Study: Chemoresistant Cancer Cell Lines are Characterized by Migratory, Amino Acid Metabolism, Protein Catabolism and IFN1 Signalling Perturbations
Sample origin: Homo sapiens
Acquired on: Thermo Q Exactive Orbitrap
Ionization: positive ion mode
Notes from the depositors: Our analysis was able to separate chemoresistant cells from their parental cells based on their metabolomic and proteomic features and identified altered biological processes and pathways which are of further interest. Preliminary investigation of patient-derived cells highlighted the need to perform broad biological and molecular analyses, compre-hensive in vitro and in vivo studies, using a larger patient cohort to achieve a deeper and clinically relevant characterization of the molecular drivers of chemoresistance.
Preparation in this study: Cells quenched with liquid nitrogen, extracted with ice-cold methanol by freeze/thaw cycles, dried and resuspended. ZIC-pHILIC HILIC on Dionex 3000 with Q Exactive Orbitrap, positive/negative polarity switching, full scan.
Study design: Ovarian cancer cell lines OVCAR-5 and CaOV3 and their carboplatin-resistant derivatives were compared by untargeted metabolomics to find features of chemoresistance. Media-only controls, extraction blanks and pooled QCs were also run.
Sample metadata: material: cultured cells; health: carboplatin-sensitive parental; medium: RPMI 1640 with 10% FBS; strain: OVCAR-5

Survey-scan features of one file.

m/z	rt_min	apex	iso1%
145.002	2.54	3.9e6	-
792.574	3.01	9.0e6	46
838.558	3.01	5.8e6	48
212.095	3.02	4.0e7	8
492.324	3.02	1.2e7	30
766.558	3.02	6.5e6	44
762.526	3.04	3.7e6	46
790.557	3.04	3.7e6	52
880.590	3.05	7.3e6	53
788.542	3.05	5.6e6	43
1194.820	3.08	1.1e7	83
680.478	3.11	1.3e8	47
663.453	3.11	3.2e7	45
1070.757	3.11	4.5e6	65
750.406	3.13	8.0e7	50
490.345	3.13	6.6e6	30
839.339	3.13	3.7e6	42
391.284	3.14	1.6e8	24
149.023	3.14	1.8e7	11
709.377	3.14	1.1e7	48
473.318	3.14	4.9e6	33
351.289	3.16	3.8e6	23
742.637	3.18	2.3e7	52
586.541	3.18	6.7e6	-
386.326	3.18	6.6e6	-
741.640	3.18	5.5e6	-
647.459	3.18	4.0e6	-
810.599	3.21	4.2e6	-
731.540	3.22	5.3e6	-
782.567	3.22	5.1e6	48
376.342	3.24	3.3e7	23
359.315	3.24	1.4e7	-
381.298	3.24	7.0e6	25
808.583	3.24	6.1e6	47
758.568	3.25	9.2e7	-
338.342	3.25	4.7e7	25
713.608	3.25	9.9e6	-
768.594	3.25	5.4e6	45
756.552	3.25	5.0e6	51
614.571	3.25	3.9e6	-
716.611	3.27	4.2e6	-
784.584	3.28	2.0e7	53
730.537	3.28	1.2e7	-
772.581	3.28	5.4e6	-
759.572	3.30	4.1e7	-
704.521	3.30	1.2e7	50
786.600	3.31	1.3e8	49
760.583	3.31	1.1e8	-
732.553	3.31	7.5e7	43
714.605	3.31	4.1e7	41
718.575	3.31	2.8e7	-
376.259	3.31	1.6e7	26
87.400	3.31	6.9e6	-
401.342	3.31	6.5e6	-
770.608	3.31	4.4e6	55
393.286	3.33	8.5e7	24
794.606	3.33	4.8e6	54
408.368	3.34	1.2e7	25
744.595	3.34	9.7e6	47
814.630	3.34	4.9e6	-
761.587	3.36	4.6e7	29
348.311	3.36	2.2e7	23
747.613	3.36	1.2e7	31
706.536	3.36	9.9e6	33
685.577	3.36	9.4e6	-
704.577	3.36	5.1e6	33
279.159	3.37	1.2e7	20
719.579	3.37	1.1e7	39
701.559	3.37	7.5e6	-
286.238	3.37	3.9e6	-
686.573	3.39	3.6e7	44
703.574	3.42	1.2e7	-
390.321	3.42	9.0e6	-
746.609	3.43	2.4e7	-
789.614	3.43	6.5e6	26
409.293	3.43	6.3e6	25
692.560	3.43	3.6e6	-
387.310	3.45	1.5e8	24
702.562	3.45	3.9e6	-
658.543	3.45	3.8e6	-
404.337	3.46	1.7e7	23
369.300	3.46	1.1e7	26
290.142	3.52	8.8e6	14
264.253	3.52	3.6e6	-
772.620	3.57	5.6e6	-
331.284	3.61	1.5e7	20
353.266	3.63	6.3e6	-
288.253	3.63	4.0e6	-
524.371	3.63	3.8e6	-
367.132	3.64	1.8e7	21
272.186	3.67	3.8e6	-
151.097	3.78	5.6e6	-
207.159	3.79	1.0e8	11
224.186	3.79	7.5e7	11
186.113	3.79	5.9e6	-
335.106	3.87	7.5e7	18
352.132	3.87	3.1e7	19
160.043	3.87	2.4e7	6
176.071	3.87	8.7e6	12
251.185	3.87	5.1e6	18
522.356	3.88	7.6e6	-
496.340	3.88	6.8e6	-
357.088	3.88	4.1e6	29
482.360	3.90	3.7e6	-
212.095	3.91	1.1e7	-
172.097	3.96	1.1e7	-
680.517	3.99	5.7e6	-
557.457	4.08	1.4e7	-
558.454	4.09	5.5e7	34
587.489	4.09	1.3e7	-
309.127	4.11	1.0e8	18
220.191	4.14	6.4e6	14
167.143	4.14	6.3e6	13
203.164	4.14	5.4e6	-
586.486	4.16	3.8e7	-
585.489	4.16	9.1e6	-
560.460	4.16	4.0e6	-
190.090	4.31	9.6e6	8
259.220	4.35	5.0e6	-
172.097	4.41	4.4e6	-
281.095	4.58	2.0e7	16
244.201	4.61	2.9e7	-
352.132	4.62	1.8e7	21
180.102	4.62	1.6e7	11
325.122	4.62	9.5e6	22
176.074	4.62	7.5e6	12
680.520	4.62	6.2e6	-
240.123	4.62	5.1e6	-
599.402	4.64	3.1e7	34
204.123	4.64	2.4e7	-
300.204	4.64	7.6e6	33
616.428	4.64	7.0e6	-
372.249	4.64	5.8e6	-
236.186	4.64	5.2e6	-
219.159	4.64	3.8e6	-
217.107	4.64	3.8e6	-
227.175	4.65	1.8e8	13
194.081	4.65	3.1e7	11
195.123	4.65	9.8e6	-
252.144	4.65	3.9e6	-
185.154	4.68	1.2e7	-
220.191	4.68	1.1e7	-
203.164	4.68	6.8e6	13
381.297	4.70	3.9e6	-
171.113	4.73	7.6e6	-
456.126	4.74	5.9e6	23
281.095	5.11	7.5e6	15
176.074	5.12	5.2e6	-
352.132	5.12	4.7e6	23
144.994	5.14	5.3e6	-
244.201	5.14	3.8e6	-
144.987	5.15	7.7e6	-
204.123	5.15	6.1e6	11
145.979	5.17	4.1e6	-
229.182	5.18	3.6e6	-
195.123	5.20	5.7e6	-
373.233	5.24	8.6e7	20
194.081	5.24	4.0e7	11
162.058	5.24	4.4e6	-
456.126	5.24	4.3e6	27
144.970	5.24	3.9e6	-
212.095	5.26	8.7e7	8
114.091	5.26	4.2e7	8
349.264	5.26	5.9e6	57
192.069	5.30	5.8e6	-
234.077	5.33	7.4e6	-
160.076	5.37	8.5e6	-
300.290	5.40	4.2e6	-
145.001	5.44	3.7e6	-
144.982	5.53	5.6e8	4
103.955	5.53	2.7e7	-
105.954	5.53	1.3e7	-
118.086	5.53	7.6e6	-
121.966	5.53	6.0e6	-
147.984	5.55	1.1e7	-
237.911	5.58	2.8e7	6
145.001	5.58	4.5e6	-
144.960	5.58	4.4e6	-
146.980	5.62	2.5e8	-
233.915	5.64	1.4e8	5
144.991	5.64	5.3e6	-
194.886	5.70	7.5e6	-
298.097	5.71	3.0e7	12
174.076	5.71	8.7e6	8
236.917	5.71	7.1e6	-
128.071	5.71	5.5e6	-
144.987	5.76	8.4e6	-
145.004	5.78	4.0e6	-
328.842	5.87	6.1e6	-
281.820	5.87	4.1e6	-
144.963	5.93	4.1e6	-
123.055	5.96	2.4e7	7
283.818	5.99	5.6e6	10
326.844	6.00	4.0e7	8
246.170	6.00	1.1e7	14
192.888	6.00	8.6e6	-
325.849	6.00	6.1e6	-
353.116	6.03	5.0e6	-
323.851	6.06	4.7e6	-
413.778	6.40	3.7e7	-
